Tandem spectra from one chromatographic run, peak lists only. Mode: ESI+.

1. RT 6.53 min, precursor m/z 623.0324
"Product m/z","Relative"
"540.007","100"
"623.030","86"
"477.989","44"
"558.016","32"
"393.971","25"
"455.988","22"
"475.992","21"
"415.972","16"
"413.975","15"
"331.954","14"
"541.012","13"
"351.958","9"
"457.983","8"
"289.945","6"
"373.963","6"
"269.937","5"
"478.991","5"
"395.965","5"
"287.948","5"
"353.956","5"
"391.976","4"
"290.927","4"

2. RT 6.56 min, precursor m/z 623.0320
"Product m/z","Relative"
"540.006","100"
"623.032","94"
"477.990","43"
"558.016","35"
"475.992","27"
"393.970","25"
"455.987","23"
"413.977","18"
"415.971","17"
"331.952","15"
"541.009","11"
"289.945","8"
"457.984","7"
"351.961","7"
"478.990","6"
"395.967","6"
"333.948","5"
"287.946","5"
"353.957","5"
"269.934","5"
"559.022","4"
"290.926","4"

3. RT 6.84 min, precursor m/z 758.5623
"Product m/z","Relative"
"184.074","100"
"195.004","27"
"185.076","11"
"299.063","6"
"415.045","6"
"589.511","4"
"177.163","4"

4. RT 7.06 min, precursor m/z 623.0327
"Product m/z","Relative"
"540.006","100"
"623.032","95"
"477.990","39"
"558.016","38"
"475.991","26"
"393.971","25"
"455.986","24"
"415.972","18"
"413.977","15"
"331.953","14"
"541.010","13"
"351.960","11"
"289.943","8"
"291.941","8"
"290.927","6"
"395.970","6"
"287.947","6"
"329.961","6"
"457.985","5"
"478.984","5"
"353.956","5"
"311.947","5"

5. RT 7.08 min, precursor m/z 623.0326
"Product m/z","Relative"
"540.006","100"
"623.032","87"
"477.990","35"
"558.017","31"
"475.994","25"
"393.971","20"
"455.987","18"
"541.009","14"
"413.976","14"
"415.974","13"
"331.954","12"
"457.983","8"
"351.960","8"
"289.942","6"
"353.956","5"
"373.965","5"
"287.947","5"
"269.938","5"
"478.982","5"
"333.947","5"
"291.939","4"

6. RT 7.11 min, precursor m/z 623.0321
"Product m/z","Relative"
"540.007","100"
"623.033","95"
"477.989","45"
"558.016","40"
"475.994","31"
"393.970","28"
"455.987","24"
"413.979","17"
"415.971","16"
"331.954","16"
"541.008","14"
"351.961","12"
"289.942","10"
"559.022","7"
"457.985","6"
"287.949","6"
"373.966","6"
"478.982","6"
"416.959","6"
"329.958","6"
"291.939","5"
"353.954","5"

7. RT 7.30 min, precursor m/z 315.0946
"Product m/z","Relative"
"283.030","100"
"266.999","76"
"225.043","73"
"299.062","66"
"284.031","34"
"300.062","28"
"267.999","25"
"226.044","18"
"285.028","17"
"227.031","16"
"265.021","15"
"268.998","14"
"301.059","13"
"281.051","13"
"247.012","5"
"266.022","5"
"286.023","5"
"248.987","4"
"229.000","4"

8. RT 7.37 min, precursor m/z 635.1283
"Product m/z","Relative"
"635.130","100"
"633.455","27"
"357.075","11"
"299.071","9"
"225.053","9"
"224.062","7"
"97.067","6"
"300.060","6"
"373.120","6"
"137.133","6"
"355.078","5"
"223.061","5"
"273.169","5"
"283.061","5"
"334.097","5"
"201.163","5"
"326.113","5"
"324.884","5"
"302.056","5"
"233.224","5"
"490.292","5"
"388.385","5"

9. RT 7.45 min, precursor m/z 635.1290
"Product m/z","Relative"
"635.129","100"
"357.066","14"
"223.061","11"
"301.055","6"
"227.045","5"
"225.049","5"
"355.064","5"
"361.033","4"
"285.013","4"
"578.120","4"
"617.132","3"
"287.005","3"
"168.062","3"
"358.066","3"
"211.130","3"
"165.167","3"
"260.162","2"
"362.237","2"
"539.525","2"
"300.061","2"
"191.176","2"
"126.101","2"

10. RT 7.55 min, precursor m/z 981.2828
"Product m/z","Relative"
"299.061","100"
"355.073","55"
"239.096","54"
"359.034","45"
"356.070","36"
"225.044","32"
"429.088","31"
"430.096","24"
"300.065","23"
"167.054","21"
"503.108","19"
"241.094","18"
"373.089","18"
"301.061","17"
"281.051","15"
"357.073","14"
"505.108","14"
"415.037","14"
"504.107","13"
"285.004","12"
"282.051","12"
"431.074","9"

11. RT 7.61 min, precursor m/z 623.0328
"Product m/z","Relative"
"540.006","100"
"623.032","90"
"477.990","35"
"558.016","32"
"475.993","25"
"455.988","25"
"413.977","18"
"393.972","16"
"541.010","15"
"415.972","14"
"351.961","12"
"331.953","11"
"353.955","7"
"289.942","6"
"349.965","6"
"457.982","5"
"329.960","5"
"391.974","5"
"373.967","5"
"559.019","5"
"290.928","4"
"269.938","4"

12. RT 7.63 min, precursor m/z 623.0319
"Product m/z","Relative"
"540.007","100"
"623.032","93"
"477.990","44"
"558.017","32"
"455.989","24"
"475.992","21"
"393.972","20"
"331.954","16"
"413.976","14"
"415.974","13"
"541.008","13"
"351.958","9"
"287.947","7"
"289.944","7"
"290.926","6"
"457.980","6"
"478.987","6"
"395.967","6"
"291.938","6"
"559.023","6"
"269.937","5"
"329.958","4"

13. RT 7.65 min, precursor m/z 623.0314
"Product m/z","Relative"
"623.031","100"
"540.006","99"
"558.017","41"
"477.988","38"
"475.994","24"
"393.971","24"
"455.986","19"
"413.976","18"
"415.971","14"
"541.009","13"
"331.955","11"
"351.960","8"
"457.983","8"
"291.940","7"
"373.962","7"
"353.957","6"
"289.945","6"
"395.967","5"
"290.929","5"
"559.018","5"
"478.987","5"
"269.940","5"

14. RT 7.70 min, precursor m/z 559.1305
"Product m/z","Relative"
"559.131","100"
"357.068","11"
"301.060","10"
"225.046","7"
"223.063","7"
"287.007","6"
"299.062","6"
"227.041","6"
"300.062","5"
"358.067","4"
"285.009","4"
"356.070","4"
"226.043","4"
"224.065","4"
"286.010","3"
"355.069","3"
"305.019","2"
"302.059","2"
"359.064","2"
"288.006","1"
"268.994","1"
"373.095","1"

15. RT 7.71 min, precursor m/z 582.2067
"Product m/z","Relative"
"299.062","100"
"223.065","71"
"355.071","66"
"300.061","46"
"285.009","40"
"225.045","39"
"167.055","36"
"301.056","28"
"356.072","25"
"239.094","20"
"281.051","19"
"344.975","19"
"359.026","19"
"224.064","15"
"373.080","12"
"346.970","12"
"357.063","11"
"303.020","11"
"345.976","10"
"226.045","10"
"168.056","9"
"360.031","9"

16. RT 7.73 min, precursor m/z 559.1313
"Product m/z","Relative"
"559.130","100"
"301.059","11"
"357.067","10"
"225.044","10"
"225.058","9"
"223.064","9"
"227.041","8"
"287.008","8"
"299.061","7"
"285.008","6"
"226.043","6"
"300.062","5"
"224.065","5"
"358.069","5"
"356.071","5"
"286.008","4"
"355.070","3"
"302.059","3"
"305.018","3"
"288.006","3"
"359.066","2"
"268.994","1"

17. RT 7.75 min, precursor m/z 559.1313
"Product m/z","Relative"
"559.131","100"
"227.040","15"
"223.064","15"
"301.057","13"
"225.048","12"
"287.008","10"
"357.066","9"
"355.069","9"
"300.060","8"
"285.015","7"
"226.049","6"
"299.067","6"
"356.068","5"
"228.039","5"
"302.062","5"
"283.063","4"
"361.024","4"
"286.008","4"
"358.076","4"
"373.099","3"
"169.055","3"
"224.067","3"

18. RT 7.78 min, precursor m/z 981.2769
"Product m/z","Relative"
"239.096","100"
"299.063","100"
"355.071","91"
"167.055","56"
"429.088","56"
"225.044","51"
"359.028","39"
"360.026","30"
"356.072","27"
"221.084","24"
"357.067","24"
"300.061","24"
"301.060","20"
"431.085","20"
"415.040","19"
"503.111","18"
"295.101","16"
"149.045","15"
"504.115","13"
"416.041","13"
"505.111","12"
"430.099","12"

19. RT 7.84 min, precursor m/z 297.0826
"Product m/z","Relative"
"283.030","100"
"267.000","47"
"225.043","33"
"284.031","27"
"281.051","21"
"265.019","19"
"268.000","17"
"285.026","13"
"282.052","8"
"248.988","7"
"227.025","6"
"266.022","5"
"226.044","5"
"268.996","5"

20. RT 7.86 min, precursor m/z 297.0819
"Product m/z","Relative"
"283.030","100"
"266.999","56"
"284.031","27"
"225.041","26"
"265.017","20"
"281.050","18"
"285.025","12"
"267.998","11"
"248.986","9"
"226.044","8"
"227.018","7"
"282.054","5"

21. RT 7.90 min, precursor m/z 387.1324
"Product m/z","Relative"
"167.056","100"
"299.061","77"
"283.031","24"
"300.062","19"
"149.045","18"
"168.057","11"
"281.052","11"
"225.044","9"
"301.061","9"
"147.065","6"
"169.054","5"
"284.032","5"
"267.003","5"

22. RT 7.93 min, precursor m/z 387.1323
"Product m/z","Relative"
"167.057","100"
"299.064","71"
"283.038","21"
"225.044","20"
"300.059","19"
"281.053","19"
"149.048","15"
"168.053","10"
"266.998","9"
"124.999","8"
"123.080","7"
"148.074","7"
"109.028","7"
"205.089","7"
"284.041","6"
"296.334","6"
"385.293","6"
"163.149","6"
"175.154","6"
"262.078","6"
"347.220","5"

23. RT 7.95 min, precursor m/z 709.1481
"Product m/z","Relative"
"709.148","100"
"537.482","14"
"357.075","13"
"356.070","13"
"223.065","11"
"184.073","9"
"301.060","8"
"355.069","7"
"538.491","6"
"358.067","6"
"225.059","6"
"300.066","5"
"285.016","5"
"224.063","5"
"566.551","5"
"359.030","4"
"302.061","4"
"430.093","4"
"299.059","4"
"120.966","4"
"164.004","4"
"185.078","4"

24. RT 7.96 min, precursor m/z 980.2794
"Product m/z","Relative"
"299.062","100"
"239.095","94"
"355.068","80"
"429.090","55"
"359.029","41"
"225.044","38"
"167.057","37"
"503.109","25"
"356.066","22"
"415.037","22"
"360.030","21"
"430.088","21"
"357.071","16"
"295.101","16"
"300.064","16"
"504.106","15"
"416.034","14"
"301.060","14"
"240.093","13"
"431.090","13"
"281.048","12"
"373.078","11"

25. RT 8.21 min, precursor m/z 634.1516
"Product m/z","Relative"
"634.151","100"
"357.068","12"
"358.070","8"
"356.071","7"
"301.060","6"
"225.059","6"
"287.007","5"
"223.063","5"
"300.063","4"
"355.072","4"
"224.063","4"
"299.062","4"
"359.068","3"
"302.060","3"
"361.028","3"
"286.011","3"
"227.043","3"
"285.011","3"
"362.028","2"
"226.047","2"
"288.009","2"
"360.027","2"

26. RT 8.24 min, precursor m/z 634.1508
"Product m/z","Relative"
"634.150","100"
"357.068","15"
"301.060","11"
"358.069","9"
"223.064","9"
"356.072","9"
"225.058","7"
"287.007","7"
"299.060","6"
"224.063","6"
"361.026","6"
"302.061","6"
"227.040","5"
"300.062","5"
"359.063","5"
"285.010","4"
"226.045","4"
"355.067","4"
"362.025","4"
"288.007","4"
"286.008","3"
"167.055","3"

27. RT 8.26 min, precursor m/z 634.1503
"Product m/z","Relative"
"634.152","100"
"167.055","18"
"357.068","16"
"225.056","15"
"223.064","15"
"358.066","12"
"224.063","12"
"300.060","12"
"301.055","11"
"361.025","10"
"287.008","10"
"226.045","9"
"355.069","8"
"419.999","8"
"227.041","7"
"359.067","7"
"169.056","7"
"299.074","7"
"356.076","6"
"285.008","6"
"286.008","6"
"239.093","6"

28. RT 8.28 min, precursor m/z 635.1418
"Product m/z","Relative"
"633.152","100"
"357.074","11"
"301.060","5"
"339.184","4"

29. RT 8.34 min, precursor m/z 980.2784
"Product m/z","Relative"
"299.061","100"
"239.094","79"
"355.070","71"
"359.028","53"
"429.090","41"
"167.055","39"
"225.044","35"
"415.036","27"
"356.070","25"
"300.062","23"
"503.108","22"
"430.088","20"
"221.084","18"
"431.087","16"
"240.100","14"
"295.103","14"
"357.071","13"
"301.062","12"
"281.053","12"
"360.029","11"
"504.110","10"
"416.037","10"

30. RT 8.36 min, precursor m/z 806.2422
"Product m/z","Relative"
"184.073","100"
"146.982","56"
"355.070","27"
"299.062","25"
"223.063","19"
"185.073","18"
"429.080","13"
"356.059","13"
"749.505","12"
"621.485","11"
"109.102","10"
"225.050","10"
"283.016","10"
"804.564","10"
"604.550","10"
"265.247","9"
"149.135","9"
"203.137","9"
"111.115","8"
"344.971","8"
"123.122","8"
"282.055","7"

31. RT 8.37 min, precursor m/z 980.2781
"Product m/z","Relative"
"299.062","100"
"239.094","78"
"355.070","71"
"429.089","55"
"359.028","54"
"225.043","34"
"167.056","34"
"503.107","23"
"430.087","21"
"300.060","21"
"415.036","20"
"240.095","20"
"356.068","18"
"281.049","15"
"431.089","15"
"357.068","14"
"301.061","12"
"360.029","12"
"221.084","11"
"373.078","10"
"295.104","10"
"285.009","9"

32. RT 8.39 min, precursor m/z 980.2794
"Product m/z","Relative"
"299.062","100"
"239.095","95"
"355.070","82"
"359.028","58"
"429.091","48"
"225.043","40"
"167.056","35"
"415.036","30"
"300.061","27"
"356.070","27"
"503.109","22"
"430.086","19"
"295.105","19"
"221.084","18"
"431.085","17"
"360.028","16"
"240.096","15"
"241.094","15"
"504.111","14"
"357.069","14"
"301.061","13"
"281.053","13"

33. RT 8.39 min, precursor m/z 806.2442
"Product m/z","Relative"
"184.074","100"
"355.069","76"
"223.066","68"
"299.064","44"
"146.982","21"
"356.075","19"
"359.029","18"
"625.524","16"
"225.046","15"
"373.103","15"
"297.084","14"
"594.931","14"
"429.090","13"
"750.524","12"
"749.521","11"
"195.004","10"
"372.095","10"
"603.533","9"
"536.435","9"
"167.055","9"
"285.017","9"
"804.563","9"

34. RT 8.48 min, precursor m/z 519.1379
"Product m/z","Relative"
"299.062","100"
"225.043","70"
"223.063","31"
"167.055","25"
"300.063","24"
"281.052","11"
"344.976","11"
"418.995","10"
"283.030","10"
"226.043","8"
"415.037","8"
"239.097","7"
"227.024","7"
"359.026","6"
"149.045","6"
"207.032","4"

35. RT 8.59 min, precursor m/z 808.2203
"Product m/z","Relative"
"184.073","100"
"146.983","34"
"167.055","30"
"239.093","15"
"534.970","12"
"418.991","11"
"596.942","9"
"595.938","8"
"478.959","7"
"594.935","7"
"535.980","7"
"185.077","7"
"205.158","6"
"299.069","6"
"460.956","6"
"536.964","6"
"149.045","6"
"608.995","6"
"480.972","5"
"550.553","5"
"609.982","5"
"462.947","5"

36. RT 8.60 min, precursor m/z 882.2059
"Product m/z","Relative"
"591.261","100"
"609.269","44"
"531.241","23"
"559.228","21"
"607.267","20"
"608.997","19"
"608.272","16"
"713.051","15"
"594.936","15"
"305.980","13"
"109.100","12"
"167.056","12"
"239.087","10"
"610.002","10"
"626.985","10"
"714.058","9"
"479.962","9"
"548.228","8"
"625.000","8"
"595.942","7"
"549.249","7"
"299.059","7"

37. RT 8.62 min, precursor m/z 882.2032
"Product m/z","Relative"
"591.259","100"
"609.272","47"
"531.237","25"
"608.260","18"
"299.062","13"
"607.254","12"
"559.242","9"
"503.245","8"
"549.255","8"
"869.564","8"
"656.908","7"
"547.233","6"
"167.056","6"
"746.936","6"
"305.981","5"
"361.037","5"
"536.247","5"
"515.233","5"
"590.250","5"
"167.089","5"
"670.954","5"
"548.267","5"

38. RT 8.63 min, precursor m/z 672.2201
"Product m/z","Relative"
"361.025","100"
"359.026","79"
"167.056","77"
"360.029","74"
"362.028","43"
"225.044","42"
"299.062","36"
"239.095","30"
"240.094","28"
"285.011","26"
"226.044","23"
"357.070","22"
"301.059","20"
"287.008","20"
"341.022","19"
"342.016","19"
"300.065","19"
"149.046","18"
"418.996","18"
"168.058","18"
"241.092","18"
"363.028","16"

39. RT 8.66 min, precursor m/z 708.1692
"Product m/z","Relative"
"708.170","100"
"357.069","14"
"356.071","8"
"361.026","8"
"358.068","8"
"301.060","8"
"355.071","7"
"299.064","6"
"223.065","6"
"360.029","4"
"300.063","4"
"225.061","4"
"359.066","4"
"287.007","4"
"359.029","4"
"225.045","4"
"224.065","4"
"362.027","4"
"286.010","4"
"431.088","3"
"285.011","3"
"302.060","3"

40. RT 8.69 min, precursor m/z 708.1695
"Product m/z","Relative"
"708.169","100"
"184.073","16"
"358.066","15"
"225.058","15"
"299.063","15"
"357.070","15"
"356.075","14"
"537.488","13"
"355.068","13"
"361.026","13"
"301.060","13"
"300.061","9"
"223.062","9"
"362.029","8"
"360.027","7"
"226.044","7"
"287.006","7"
"564.509","6"
"359.061","6"
"115.088","6"
"563.502","5"
"359.036","5"

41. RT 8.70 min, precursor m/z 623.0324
"Product m/z","Relative"
"540.007","100"
"623.031","94"
"477.990","37"
"558.017","31"
"475.993","26"
"455.986","23"
"393.973","19"
"413.977","16"
"415.973","15"
"331.955","12"
"351.959","10"
"541.011","9"
"289.944","8"
"333.949","7"
"559.021","7"
"478.986","7"
"395.968","6"
"457.985","6"
"204.974","5"
"125.991","5"
"329.961","5"
"311.945","5"

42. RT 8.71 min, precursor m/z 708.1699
"Product m/z","Relative"
"708.171","100"
"357.065","30"
"361.030","21"
"563.504","19"
"355.070","18"
"537.496","16"
"184.072","14"
"356.069","12"
"301.057","12"
"167.056","12"
"300.066","12"
"299.060","11"
"358.070","11"
"362.025","11"
"359.064","10"
"223.064","9"
"564.511","9"
"360.034","9"
"285.013","8"
"225.069","8"
"302.061","7"
"116.094","7"

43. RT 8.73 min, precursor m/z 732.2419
"Product m/z","Relative"
"184.073","100"
"195.004","24"
"589.554","23"
"590.557","16"
"306.283","6"
"355.067","6"
"299.065","6"
"185.077","5"

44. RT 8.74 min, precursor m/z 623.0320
"Product m/z","Relative"
"540.005","100"
"623.033","88"
"477.989","36"
"558.017","34"
"455.986","20"
"393.971","20"
"475.994","18"
"413.976","15"
"415.976","15"
"331.955","12"
"541.012","9"
"351.959","8"
"289.942","7"
"457.983","7"
"373.964","6"
"290.925","6"
"329.958","5"
"204.973","5"
"411.980","5"
"391.975","4"
"125.992","4"
"269.937","4"

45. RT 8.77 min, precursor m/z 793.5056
"Product m/z","Relative"
"793.506","100"
"184.075","6"
"195.001","5"
"681.379","5"
"481.274","4"
"535.319","4"
"603.535","3"
"577.517","2"
"314.236","1"
"575.509","1"
"604.538","1"
"313.234","1"
"482.283","1"
"201.115","1"
"223.067","1"
"355.068","1"
"369.138","1"
"339.290","1"
"185.075","1"
"95.087","1"
"401.221","1"
"151.145","1"

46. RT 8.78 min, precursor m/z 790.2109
"Product m/z","Relative"
"184.074","100"
"313.238","14"
"185.076","9"

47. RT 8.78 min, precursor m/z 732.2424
"Product m/z","Relative"
"184.073","100"
"195.002","29"
"589.551","24"
"590.551","16"
"306.280","6"
"185.076","5"

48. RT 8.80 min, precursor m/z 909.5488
"Product m/z","Relative"
"631.250","100"
"909.548","49"
"537.227","34"
"632.256","28"
"555.232","26"
"613.244","14"
"587.264","14"
"538.232","13"
"581.215","13"
"633.255","7"
"588.268","7"
"556.244","7"
"511.247","6"
"614.243","6"
"305.976","5"
"582.217","4"
"355.067","4"

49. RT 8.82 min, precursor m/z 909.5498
"Product m/z","Relative"
"631.253","100"
"909.547","48"
"632.254","34"
"537.223","27"
"555.236","26"
"613.246","22"
"581.215","17"
"587.266","17"
"538.225","12"
"556.235","12"
"582.217","8"
"588.268","8"
"305.986","7"
"614.246","7"
"633.257","6"

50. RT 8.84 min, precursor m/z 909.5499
"Product m/z","Relative"
"631.255","100"
"632.254","42"
"909.554","40"
"555.235","35"
"537.224","32"
"613.246","19"
"587.261","19"
"581.219","13"
"538.230","13"
"614.244","9"
"556.239","8"
"633.255","6"
"582.213","6"
"588.263","5"
"511.240","4"

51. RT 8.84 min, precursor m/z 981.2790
"Product m/z","Relative"
"239.094","100"
"299.063","98"
"355.071","71"
"359.029","64"
"429.090","52"
"225.043","43"
"167.055","39"
"300.061","34"
"240.095","26"
"356.071","25"
"430.089","25"
"360.032","21"
"503.108","20"
"415.035","19"
"416.038","15"
"431.085","14"
"295.105","14"
"301.061","13"
"361.025","13"
"357.071","13"
"221.083","12"
"281.051","12"

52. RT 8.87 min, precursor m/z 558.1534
"Product m/z","Relative"
"558.158","100"
"299.061","29"
"223.062","27"
"225.065","26"
"227.039","24"
"301.060","24"
"357.075","20"
"306.017","19"
"372.109","13"
"300.060","13"
"167.060","12"
"241.095","12"
"225.039","10"
"376.072","10"
"287.009","10"
"358.070","10"
"356.074","9"
"221.089","9"
"271.982","9"
"302.068","8"
"169.117","8"
"378.074","8"

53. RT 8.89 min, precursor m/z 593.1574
"Product m/z","Relative"
"299.062","100"
"285.010","87"
"355.070","85"
"239.096","57"
"167.056","37"
"225.043","30"
"356.071","29"
"303.022","23"
"418.996","22"
"300.063","19"
"223.064","18"
"286.010","18"
"267.000","14"
"240.096","13"
"344.976","12"
"357.067","11"
"419.995","11"
"287.008","11"
"281.050","10"
"301.059","8"
"149.046","8"
"373.081","7"

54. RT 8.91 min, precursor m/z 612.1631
"Product m/z","Relative"
"299.062","100"
"223.064","66"
"225.044","59"
"355.071","56"
"300.063","26"
"356.070","19"
"285.011","15"
"301.059","14"
"281.051","13"
"226.042","12"
"224.064","11"
"357.067","9"
"297.082","8"
"373.081","8"
"227.039","6"
"303.022","5"
"207.031","5"
"167.056","4"

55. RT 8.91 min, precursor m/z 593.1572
"Product m/z","Relative"
"299.062","100"
"285.010","63"
"225.044","44"
"239.095","42"
"355.069","40"
"300.063","31"
"167.055","30"
"418.993","26"
"223.064","21"
"303.023","18"
"356.072","11"
"281.050","11"
"344.974","10"
"286.006","10"
"267.001","10"
"287.011","8"
"419.999","7"
"357.065","6"
"373.084","6"
"226.044","6"
"149.045","5"
"283.028","5"

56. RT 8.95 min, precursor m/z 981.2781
"Product m/z","Relative"
"239.095","100"
"299.062","90"
"355.070","79"
"359.029","61"
"167.055","41"
"429.089","41"
"225.043","35"
"300.063","27"
"356.070","23"
"240.094","22"
"430.091","21"
"415.037","20"
"360.029","18"
"504.107","16"
"295.104","16"
"431.086","15"
"503.107","13"
"357.066","12"
"281.053","12"
"301.059","11"
"361.027","11"
"285.010","10"

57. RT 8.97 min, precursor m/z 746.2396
"Product m/z","Relative"
"184.073","100"
"195.003","46"
"405.353","44"
"603.534","43"
"605.547","40"
"406.354","38"
"167.056","37"
"418.992","30"
"239.094","24"
"191.180","23"
"577.515","18"
"355.070","17"
"359.030","17"
"423.357","17"
"299.063","16"
"217.162","15"
"265.258","15"
"424.371","15"
"225.042","15"
"300.071","14"
"109.101","13"
"604.533","13"

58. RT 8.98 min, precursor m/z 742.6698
"Product m/z","Relative"
"405.351","100"
"195.003","45"
"184.074","40"
"423.359","40"
"406.354","34"
"217.158","31"
"603.529","31"
"239.095","28"
"167.054","27"
"217.196","21"
"552.985","19"
"189.164","19"
"191.181","19"
"227.182","17"
"245.190","15"
"534.975","15"
"418.996","14"
"601.515","13"
"297.255","13"
"219.173","12"
"661.592","11"
"424.369","11"

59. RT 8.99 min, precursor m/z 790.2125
"Product m/z","Relative"
"184.074","100"
"167.053","12"
"299.061","11"
"185.076","9"
"239.097","7"
"223.063","5"
"489.050","4"

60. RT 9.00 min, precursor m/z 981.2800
"Product m/z","Relative"
"299.063","100"
"239.095","97"
"355.070","77"
"429.088","55"
"359.031","46"
"225.044","41"
"167.057","36"
"240.097","29"
"300.063","27"
"356.071","25"
"430.093","24"
"360.030","20"
"503.107","19"
"415.038","17"
"301.061","16"
"361.026","16"
"357.071","15"
"431.088","14"
"221.085","14"
"504.103","11"
"281.049","10"
"241.093","10"

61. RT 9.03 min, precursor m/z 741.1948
"Product m/z","Relative"
"299.062","100"
"359.028","54"
"167.055","33"
"239.095","30"
"415.037","26"
"300.062","25"
"225.043","21"
"281.051","20"
"355.070","18"
"360.028","16"
"344.977","15"
"149.045","14"
"301.060","13"
"341.018","11"
"285.010","10"
"416.037","9"
"429.089","9"
"361.027","9"
"221.085","7"
"417.035","6"
"356.071","6"
"240.096","6"

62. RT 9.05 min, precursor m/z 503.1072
"Product m/z","Relative"
"299.062","100"
"167.056","74"
"344.976","19"
"239.097","18"
"300.059","17"
"149.046","15"
"281.054","10"
"169.051","9"
"301.059","8"
"283.030","7"
"227.024","7"
"501.390","7"
"247.017","6"
"362.987","6"
"219.129","5"
"302.244","5"
"359.026","5"
"221.086","5"
"431.377","5"
"457.281","5"
"150.040","5"
"285.009","5"

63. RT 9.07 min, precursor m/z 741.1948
"Product m/z","Relative"
"299.062","100"
"359.029","51"
"167.055","49"
"239.095","39"
"225.043","27"
"300.063","24"
"415.036","18"
"344.977","15"
"301.058","13"
"360.029","13"
"285.011","11"
"355.069","11"
"149.045","11"
"281.051","10"
"361.027","8"
"168.056","8"
"416.034","8"
"240.095","6"
"341.018","6"
"429.090","5"
"226.042","5"
"345.977","5"

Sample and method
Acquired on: maXis
Run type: blank
Method: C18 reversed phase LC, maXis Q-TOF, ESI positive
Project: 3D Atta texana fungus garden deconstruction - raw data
